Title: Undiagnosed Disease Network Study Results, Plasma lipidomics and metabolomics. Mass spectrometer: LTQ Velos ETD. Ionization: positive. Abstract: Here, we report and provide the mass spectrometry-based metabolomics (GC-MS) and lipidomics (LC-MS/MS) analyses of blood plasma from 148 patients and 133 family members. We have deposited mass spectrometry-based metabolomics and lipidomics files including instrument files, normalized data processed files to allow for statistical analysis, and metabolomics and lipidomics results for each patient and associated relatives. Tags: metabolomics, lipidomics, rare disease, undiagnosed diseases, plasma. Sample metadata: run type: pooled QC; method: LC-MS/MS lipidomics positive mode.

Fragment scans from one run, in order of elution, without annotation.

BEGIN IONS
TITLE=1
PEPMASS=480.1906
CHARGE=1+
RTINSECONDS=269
141.1001 4
150.9909 3
239.2662 4
251.9642 4
305.0732 4
312.1104 5
341.0967 4
351.0398 20
366.0419 4
369.1625 4
407.1024 100
463.1632 41
END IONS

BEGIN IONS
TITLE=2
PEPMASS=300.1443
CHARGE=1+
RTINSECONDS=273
74.0692 4
81.0585 7
89.9590 36
106.0340 4
123.9753 14
138.0129 5
139.0466 7
140.1033 7
159.1400 5
167.9690 7
176.8922 5
185.9925 7
193.1088 18
197.0211 6
209.0031 5
211.9767 6
214.1192 8
216.0823 17
222.1364 8
250.1870 42
253.1693 17
254.2617 17
255.0796 9
264.1801 13
268.2446 14
271.2598 15
282.1809 100
283.1199 68
END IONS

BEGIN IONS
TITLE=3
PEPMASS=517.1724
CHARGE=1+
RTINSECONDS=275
253.2415 5
264.2258 6
295.7861 4
369.1747 8
371.1331 7
372.2458 6
373.2181 5
374.2661 6
379.2770 4
387.2687 6
397.1476 5
401.2690 6
403.2216 9
415.2429 3
418.8323 7
429.0820 5
443.2599 14
445.2496 4
453.4668 5
456.9601 7
459.2279 9
471.4625 7
475.2608 4
481.3211 14
498.5808 24
499.3272 53
500.2958 17
517.1740 100
END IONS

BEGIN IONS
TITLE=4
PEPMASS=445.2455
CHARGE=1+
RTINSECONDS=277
179.0963 13
202.1861 12
216.8450 7
224.9767 8
300.1364 8
311.0987 8
325.0883 8
332.7785 16
341.1403 16
343.1635 13
356.2036 13
363.1523 12
374.0912 11
376.1653 7
383.3408 15
385.3332 15
387.1994 6
389.0150 7
399.0828 9
399.9547 10
401.1936 25
409.3647 15
413.2029 9
427.2038 95
427.9372 9
429.0659 100
436.8102 34
445.2495 36
END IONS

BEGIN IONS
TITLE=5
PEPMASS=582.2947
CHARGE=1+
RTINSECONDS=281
229.7844 7
309.1822 6
333.2164 7
371.4052 8
409.2800 6
434.7313 7
446.1147 6
461.2071 6
462.2565 15
463.2094 12
467.2134 7
484.3200 6
485.1199 34
493.2543 11
495.1811 100
497.0999 15
498.0339 7
519.0643 6
519.8654 7
522.3355 30
523.2197 19
524.4800 6
526.3397 6
545.6418 7
547.5081 8
564.2599 62
565.2092 50
571.5380 12
END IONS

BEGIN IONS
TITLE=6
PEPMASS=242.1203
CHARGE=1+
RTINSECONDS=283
88.0732 3
106.1138 7
109.1492 3
112.9931 4
140.1135 2
144.0844 4
149.0223 4
150.0433 7
152.0864 6
153.0549 8
156.0392 4
165.9192 4
171.0995 4
172.1738 2
177.0860 5
178.2313 3
182.0904 33
182.9376 9
184.1210 20
185.1011 6
199.9336 6
200.9881 2
207.1698 4
213.0955 7
224.1801 100
225.1452 39
END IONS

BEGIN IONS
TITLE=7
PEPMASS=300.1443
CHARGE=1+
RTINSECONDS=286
89.9838 61
122.9932 6
140.0858 14
159.0836 3
168.0024 6
172.1491 5
178.2249 4
180.8446 5
188.2163 3
194.1745 6
197.2173 5
198.1311 3
199.0881 5
210.0125 10
212.1009 11
222.1241 3
227.2393 4
240.0372 13
253.1506 9
254.2903 13
255.1007 11
256.2047 4
258.0485 21
258.9575 5
260.9788 5
264.0589 7
282.0740 83
283.0665 100
END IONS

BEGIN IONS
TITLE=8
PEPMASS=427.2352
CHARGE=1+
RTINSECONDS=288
101.0601 5
111.0440 11
129.0541 9
180.8592 4
226.8838 4
231.0842 4
264.8608 4
306.8510 11
314.2214 4
328.8344 100
END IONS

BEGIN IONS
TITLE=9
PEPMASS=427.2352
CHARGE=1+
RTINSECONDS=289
110.9964 11
122.9388 5
129.0005 24
145.1754 8
185.0700 8
203.0016 4
233.2057 5
239.2235 5
247.1315 4
251.2878 4
269.1533 100
277.9993 4
287.2392 14
297.1775 11
313.1133 4
315.2152 6
328.8927 13
339.1595 6
357.0318 4
364.2172 4
365.3788 5
366.7601 9
369.1134 8
371.2883 4
381.3062 8
391.3511 11
409.0768 76
410.2707 30
END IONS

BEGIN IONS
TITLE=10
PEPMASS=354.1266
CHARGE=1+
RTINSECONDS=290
103.0265 55
121.0551 8
157.9449 10
165.1060 10
175.1523 12
179.0405 7
190.0235 7
193.2208 8
194.1215 7
199.9758 7
210.1276 39
223.1403 7
230.1599 27
231.1092 37
239.1972 7
255.2624 12
261.3272 11
266.2098 11
273.3017 8
280.8686 11
295.2268 15
297.2723 7
308.3349 12
312.3058 27
319.3982 14
322.2196 67
336.2351 100
337.2021 27
END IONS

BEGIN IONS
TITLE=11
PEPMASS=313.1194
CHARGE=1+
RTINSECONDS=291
83.0022 55
174.9667 31
227.0211 10
231.2241 3
239.1628 4
253.1729 3
255.2469 3
257.0328 100
267.2094 3
271.3097 5
283.1209 2
295.2151 8
END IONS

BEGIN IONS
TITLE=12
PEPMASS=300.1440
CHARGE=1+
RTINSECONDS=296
138.0660 5
164.9549 10
169.9174 9
173.1760 8
176.1306 8
179.9906 4
188.0631 8
194.0945 5
199.9193 9
214.8784 5
218.8317 7
221.2647 9
223.1278 5
226.0620 6
237.1255 6
240.1055 5
240.9325 7
244.0370 13
246.1172 7
254.2015 22
264.1110 6
265.1741 12
268.2016 11
269.3292 9
270.2816 5
273.0258 5
282.2247 100
283.1909 65
END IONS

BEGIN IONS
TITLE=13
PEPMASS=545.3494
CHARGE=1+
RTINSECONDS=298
268.0971 3
288.2880 3
291.2336 5
332.8043 3
339.1942 3
375.0358 3
385.2020 3
393.1158 25
394.0984 54
415.2649 6
429.3412 5
433.4421 4
436.7177 4
447.1389 10
448.0687 4
449.1651 48
450.1631 100
485.2082 5
486.3907 6
487.1439 10
488.2057 11
489.2033 41
507.2411 5
509.2435 9
510.4601 3
513.2673 7
527.2885 24
528.2979 10
END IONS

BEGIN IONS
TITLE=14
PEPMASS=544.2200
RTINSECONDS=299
392.9861 59
449.0495 100
488.0768 11
526.3339 4
527.3291 3
END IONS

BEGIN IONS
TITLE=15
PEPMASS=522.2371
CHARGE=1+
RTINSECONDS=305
314.8766 3
337.3671 3
347.3419 3
348.3166 3
447.8172 3
449.1874 100
458.7581 2
462.4398 6
463.4102 4
464.3353 5
466.1869 13
476.3165 3
481.3006 3
486.0901 4
503.5456 10
504.4283 24
505.1494 30
END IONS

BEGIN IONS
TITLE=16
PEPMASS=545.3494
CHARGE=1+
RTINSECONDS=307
163.0424 14
223.2175 6
224.7675 9
255.0207 14
278.8817 7
355.2504 6
368.2322 14
393.1395 59
394.1003 25
403.4251 6
425.4335 9
441.4358 6
447.1190 9
449.2388 59
450.2064 100
461.5571 10
468.2025 7
471.2401 10
485.3039 25
488.0356 35
489.1368 42
490.4398 6
494.4619 6
501.6064 17
509.3622 18
526.4435 14
527.4136 62
528.4134 11
END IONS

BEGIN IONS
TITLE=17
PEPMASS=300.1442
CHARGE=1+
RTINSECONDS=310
89.9769 100
128.0281 5
131.0877 4
152.1486 3
162.9750 8
176.1456 3
177.0711 7
186.1786 3
199.0883 5
200.0743 9
202.1962 5
207.1719 8
211.1663 7
215.0182 7
226.0614 11
236.1766 4
239.1846 5
240.0811 7
254.0726 11
258.1379 21
262.7177 3
264.1902 11
265.1652 8
273.1951 9
282.1296 94
283.0359 90
283.8335 9
291.2740 8
END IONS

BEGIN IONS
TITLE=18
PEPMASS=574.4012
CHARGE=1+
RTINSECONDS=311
128.9193 19
343.1727 12
358.2394 12
417.1565 30
431.2041 14
449.2163 20
455.1873 16
485.2638 13
486.3516 16
487.2766 28
489.3185 14
498.5023 13
511.4818 26
512.3142 18
515.4138 22
516.1712 15
516.9561 18
518.0166 16
528.2213 13
530.5787 21
532.6390 13
538.3669 20
555.3677 38
556.2489 100
557.2856 82
559.2981 14
565.1036 69
565.8950 16
END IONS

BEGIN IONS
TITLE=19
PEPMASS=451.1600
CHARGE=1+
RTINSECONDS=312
117.0100 3
135.0206 3
147.0206 2
165.0312 17
175.0153 6
231.0783 8
275.0680 4
313.1189 4
321.0287 6
331.1302 100
339.0392 16
369.1828 8
377.0913 40
387.1931 57
395.1015 95
433.1538 51
451.1637 52
END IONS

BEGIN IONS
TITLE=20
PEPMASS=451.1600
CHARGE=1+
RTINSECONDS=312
331.1310 3
377.0623 2
387.1514 37
394.1660 3
395.0829 100
432.2773 3
433.1504 38
END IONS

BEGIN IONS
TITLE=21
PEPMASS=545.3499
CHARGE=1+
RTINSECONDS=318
146.9849 12
235.1484 16
253.1763 7
259.0019 10
277.9841 14
302.7545 12
323.1787 10
333.1884 13
357.4134 15
364.7857 17
366.0701 26
385.2958 14
388.1703 10
389.2785 8
402.1700 7
404.3529 6
450.2495 7
461.2545 8
462.9225 11
469.2106 13
485.0189 30
489.1777 53
498.2337 18
507.2345 17
526.5804 24
527.3388 89
528.3964 13
536.3030 100
END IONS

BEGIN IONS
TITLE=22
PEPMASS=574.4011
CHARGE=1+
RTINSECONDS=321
195.1346 11
234.8998 12
245.1040 12
300.1151 12
353.1068 11
361.1921 13
377.2109 23
387.3388 14
454.2314 27
455.1921 18
459.3639 19
461.1578 22
485.4131 14
487.2939 21
489.2096 28
511.2554 24
513.2717 20
514.2464 29
515.2543 15
516.1188 12
530.1758 13
531.1121 16
533.1279 21
536.4617 19
539.3046 19
555.4042 80
556.4034 84
557.3472 100
END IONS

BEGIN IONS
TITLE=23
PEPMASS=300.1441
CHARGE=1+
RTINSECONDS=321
83.0813 12
90.0230 39
106.0616 4
111.0476 28
118.0037 9
125.9890 5
137.9842 4
149.8357 12
168.2097 17
194.9490 6
225.0784 4
240.2469 16
244.8643 2
254.1774 11
256.0301 7
258.0620 56
264.7096 5
277.0730 2
282.0777 99
283.1046 100
284.0760 8
END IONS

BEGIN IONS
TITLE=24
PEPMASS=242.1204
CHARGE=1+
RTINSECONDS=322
96.0440 3
106.0638 10
128.0508 3
130.9474 6
137.1503 3
138.1045 22
139.8952 17
141.1119 15
149.1822 4
154.0227 7
169.0589 12
170.1150 13
174.0462 5
179.0586 5
182.1801 89
183.1282 22
186.0835 10
196.1644 5
198.0776 5
199.8941 26
200.8855 16
205.2287 38
206.1220 31
210.1214 3
214.8042 8
219.0390 4
224.1131 100
224.9942 73
END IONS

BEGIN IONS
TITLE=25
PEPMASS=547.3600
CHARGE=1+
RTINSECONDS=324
284.7463 7
291.2932 6
305.2344 10
357.3276 9
369.1844 7
385.1744 11
397.2230 8
401.0569 7
411.0651 6
415.2661 7
427.2525 10
447.4135 7
449.1217 25
461.4510 7
462.2315 17
473.5439 9
479.2221 14
487.2300 64
489.3003 13
510.3637 12
511.2212 10
513.2187 7
518.2943 15
523.1905 7
525.3242 8
529.2626 100
530.2734 98
538.3306 8
END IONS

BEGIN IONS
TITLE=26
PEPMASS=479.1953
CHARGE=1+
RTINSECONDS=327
117.0099 3
147.1167 3
149.0361 4
163.0523 2
179.0468 6
181.0261 34
189.0309 2
193.0624 3
245.0937 4
369.1824 100
383.1974 2
391.1064 3
423.1325 5
447.1696 21
479.1939 14
END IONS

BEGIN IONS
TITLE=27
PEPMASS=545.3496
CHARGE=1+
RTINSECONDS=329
221.1973 14
231.2126 16
272.1802 13
280.3076 4
316.3191 7
384.3477 17
415.1185 36
418.2057 12
427.4772 12
446.8752 11
449.3838 30
450.0726 16
473.0766 14
482.5643 6
485.1048 41
486.7731 81
489.1226 3
490.0338 36
501.2042 30
503.1556 27
513.3416 9
514.5378 25
525.7259 15
526.4138 8
527.3733 100
END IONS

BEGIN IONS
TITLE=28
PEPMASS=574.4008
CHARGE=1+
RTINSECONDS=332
179.1180 9
301.1061 10
307.1592 15
323.2179 9
366.7088 17
377.2540 8
417.3267 19
425.3410 10
431.1666 10
434.2205 11
449.2845 10
459.4628 12
477.2815 10
484.1467 11
485.3528 13
487.1310 42
488.3619 18
496.2973 9
497.3494 8
503.3971 9
515.2443 9
516.2384 12
537.6376 15
538.3309 17
555.3644 16
556.4271 100
557.3932 86
565.5872 36
END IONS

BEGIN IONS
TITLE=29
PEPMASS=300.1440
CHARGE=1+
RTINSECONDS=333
90.0733 6
106.1457 11
111.0990 12
112.1425 7
120.9426 4
128.1346 4
168.1318 17
175.1095 5
176.0373 4
187.1479 6
200.0479 5
212.2603 8
225.1481 3
226.1018 7
231.2184 10
236.8763 4
238.9852 8
240.0739 11
242.1432 8
244.2560 11
246.1451 9
255.2183 8
256.1165 8
258.1318 28
264.2406 27
272.1054 10
282.2231 100
283.1813 66
END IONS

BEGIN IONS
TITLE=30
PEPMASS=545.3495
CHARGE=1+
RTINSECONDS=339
150.9682 9
166.1406 5
265.2513 18
309.1901 7
347.8726 15
357.1324 12
367.1866 7
377.3919 6
379.1410 22
381.3004 13
388.4551 7
395.1532 4
416.2163 10
433.3513 7
445.7763 26
447.5246 9
453.8762 17
454.9410 15
456.4637 18
473.4360 14
485.1031 48
486.4488 11
487.3932 7
513.3474 9
526.2149 8
527.5601 100
528.4370 7
529.1240 8
END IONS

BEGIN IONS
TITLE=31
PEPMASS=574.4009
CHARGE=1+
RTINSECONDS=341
172.8766 7
195.2207 9
321.1636 8
326.1228 7
337.2869 8
416.3030 7
431.2366 30
453.0794 7
455.1678 14
456.1311 13
467.5440 10
476.1390 7
485.3070 32
486.0551 6
487.2545 22
488.2294 28
501.8042 8
514.3929 20
515.1960 8
515.9608 14
529.4033 13
531.1117 11
538.1716 10
539.3898 7
555.2835 21
556.4326 100
557.2581 68
557.9082 8
END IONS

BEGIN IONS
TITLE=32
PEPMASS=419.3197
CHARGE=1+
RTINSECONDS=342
133.0840 4
134.0903 4
149.0791 3
150.0852 3
156.0769 2
162.1106 21
163.1168 44
190.0835 6
191.0896 88
191.1104 3
192.0958 100
209.1223 52
372.3092 3
373.3144 6
END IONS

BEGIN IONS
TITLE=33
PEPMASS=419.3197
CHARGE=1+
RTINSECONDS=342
162.0107 2
163.0381 5
191.0398 17
192.0372 16
209.0062 100
372.2590 8
373.2736 12
400.2653 15
401.2343 31
END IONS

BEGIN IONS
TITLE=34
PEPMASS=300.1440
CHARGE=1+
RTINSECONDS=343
76.0699 13
97.0377 4
106.0425 9
109.1167 6
114.0881 6
124.0105 6
149.9764 7
155.9714 5
157.0663 4
164.9207 4
170.0026 11
195.9906 4
217.9872 6
226.1375 10
228.1758 5
237.0070 7
238.0258 10
241.2605 6
247.2219 10
253.9429 6
264.3043 10
265.3192 18
269.1781 12
270.2371 5
272.0903 15
281.1768 5
282.1938 53
283.1267 100
END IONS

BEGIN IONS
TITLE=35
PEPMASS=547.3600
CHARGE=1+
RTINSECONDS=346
235.1796 4
284.9453 4
305.2388 3
343.3096 3
387.1164 3
411.2892 5
417.3064 7
418.2727 10
431.2717 3
433.1938 2
447.1249 4
449.1141 3
455.1230 3
473.2241 3
485.3529 2
487.2455 42
488.2640 13
489.1336 8
491.1567 3
501.3329 3
503.2369 6
505.0855 5
511.2453 21
512.2967 17
529.2053 83
530.2756 100
538.1151 12
539.0417 12
END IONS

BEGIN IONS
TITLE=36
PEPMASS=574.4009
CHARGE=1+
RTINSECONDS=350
267.2007 8
319.2944 6
327.9600 8
363.1914 12
375.1291 9
377.2398 7
389.9985 7
416.2388 10
431.3631 27
436.4765 9
457.3443 10
462.2826 7
469.4363 9
473.4594 12
487.3666 87
488.2320 32
504.7013 6
511.1290 26
512.4230 6
516.4597 6
531.2505 6
538.5007 18
539.3823 19
542.2962 14
555.7163 15
556.4739 100
557.4402 98
565.6460 27
END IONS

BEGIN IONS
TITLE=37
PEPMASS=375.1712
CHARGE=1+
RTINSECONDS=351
263.0469 44
319.1094 100
375.1724 66
END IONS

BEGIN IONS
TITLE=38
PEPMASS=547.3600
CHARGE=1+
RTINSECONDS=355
284.8438 7
383.1786 11
386.3335 9
389.3596 6
415.2425 11
416.3157 6
417.1484 9
449.2247 12
452.3581 5
453.4136 5
462.3238 6
472.5384 7
473.3450 7
475.3169 6
479.2750 6
487.2252 80
488.3716 32
489.2929 10
503.1173 6
511.4038 19
512.4695 21
515.2799 7
528.6546 22
529.3548 96
530.3968 100
532.0925 5
538.3259 53
538.9777 14
END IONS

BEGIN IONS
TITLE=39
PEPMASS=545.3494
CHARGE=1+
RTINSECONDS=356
184.0123 40
341.3392 4
412.4110 13
415.1776 19
433.3157 8
444.3591 27
485.2676 5
489.2420 18
490.2083 5
499.3916 9
510.0714 8
511.4130 19
519.1597 5
525.4340 11
526.4037 77
527.4755 100
535.9724 17
END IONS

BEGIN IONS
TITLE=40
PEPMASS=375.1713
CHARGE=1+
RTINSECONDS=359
263.0469 45
319.1093 100
375.1723 66
END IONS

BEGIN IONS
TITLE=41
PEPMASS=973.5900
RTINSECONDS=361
263.0702 8
319.0683 12
375.1310 55
431.1608 45
487.2135 100
END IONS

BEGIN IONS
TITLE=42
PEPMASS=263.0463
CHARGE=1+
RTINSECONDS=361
113.1394 2
121.0396 4
135.0846 15
147.0454 7
163.0566 2
175.1128 8
182.9932 7
193.1086 10
201.0418 3
205.1645 8
217.1265 7
231.1879 7
244.1483 6
245.2710 100
END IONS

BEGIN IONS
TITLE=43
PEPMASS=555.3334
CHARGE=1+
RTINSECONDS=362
181.0841 16
186.0914 30
237.1797 19
309.2249 22
323.2158 17
337.2250 20
339.3301 20
344.2692 11
381.3279 16
387.4156 33
399.4091 21
407.3838 14
435.4787 15
437.8550 33
453.4186 12
455.4165 26
457.3757 22
473.3443 26
482.3527 14
486.3571 16
487.2593 26
497.4785 13
500.1965 16
519.4945 51
520.5366 24
537.4077 100
538.2422 34
547.1707 22
END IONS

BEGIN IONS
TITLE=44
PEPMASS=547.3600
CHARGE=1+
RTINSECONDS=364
162.9956 6
193.0036 6
219.0566 6
258.0559 6
304.9819 6
371.1261 7
379.2172 8
384.2837 10
385.2659 7
404.3429 6
417.2138 6
419.1141 6
431.1908 14
479.1486 22
486.0969 6
487.2528 66
488.2154 30
489.2219 11
493.2706 6
501.3090 17
503.3308 8
511.4832 8
515.1797 9
528.7462 22
529.4398 73
530.2023 100
530.8128 6
538.5958 13
END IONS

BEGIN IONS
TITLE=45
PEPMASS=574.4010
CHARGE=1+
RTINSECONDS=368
263.0663 13
265.1963 14
304.3528 12
312.0861 13
315.2895 13
386.2991 28
424.2752 14
431.4120 18
440.2522 13
445.1880 14
447.1041 14
455.1942 16
458.4590 14
459.2834 22
473.4366 17
481.0912 100
481.7848 32
487.1949 32
511.4209 31
514.2446 18
516.2513 26
534.1057 18
538.8442 17
542.1413 20
555.4221 35
556.4351 64
557.4135 34
574.3924 47
END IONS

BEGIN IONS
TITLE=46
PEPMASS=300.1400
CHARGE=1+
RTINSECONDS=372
85.0871 5
112.1261 8
126.0889 10
126.9826 6
137.1443 5
164.8691 10
168.1790 9
172.1504 11
182.0440 8
185.2074 10
197.2056 6
203.8027 8
209.7776 11
211.8802 10
229.2351 8
236.2280 8
242.1678 8
244.0753 10
245.0010 6
246.2430 6
253.1932 7
264.1218 39
265.3224 5
269.0157 5
271.1848 14
282.3271 100
283.1402 78
284.1477 50
END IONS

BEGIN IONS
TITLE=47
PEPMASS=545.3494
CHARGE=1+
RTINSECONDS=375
184.0858 32
185.0271 11
265.2698 6
279.3188 11
283.2462 4
316.2738 6
325.1720 5
358.9748 10
371.1888 6
403.3572 16
423.5090 12
429.1957 7
451.2470 8
459.3063 7
460.3545 6
471.5292 6
485.1966 21
487.4209 10
499.9708 9
504.2247 6
509.3201 7
514.0572 5
525.1874 5
526.7167 21
527.4733 100
528.3597 22
529.8669 6
535.7526 8
END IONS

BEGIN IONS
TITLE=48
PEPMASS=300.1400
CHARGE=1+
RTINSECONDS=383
93.0227 3
141.9759 7
151.9586 17
168.1277 18
171.1027 6
172.8716 6
186.9889 9
187.8627 7
198.2184 29
199.0129 14
200.1058 19
209.1559 11
223.2612 2
233.0397 8
238.9507 3
241.0590 19
243.7565 6
259.1032 7
264.2648 17
265.2279 6
271.1698 6
282.2711 39
283.2673 100
284.2026 95
END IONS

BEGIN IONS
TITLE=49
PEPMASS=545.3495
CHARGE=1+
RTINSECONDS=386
124.9907 2
184.0349 100
185.0061 19
526.3524 36
527.3290 94
END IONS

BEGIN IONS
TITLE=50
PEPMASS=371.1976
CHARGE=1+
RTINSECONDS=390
83.0248 4
101.0004 7
158.9760 57
165.0120 12
211.1212 6
215.0190 100
259.0809 2
268.2649 6
315.1284 6
325.2645 2
353.2928 7
355.0426 35
END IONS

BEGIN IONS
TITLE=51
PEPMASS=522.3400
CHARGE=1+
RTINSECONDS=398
104.1069 4
184.0733 100
185.0769 37
186.0777 27
458.4078 4
468.3913 2
486.4035 3
504.3350 4
END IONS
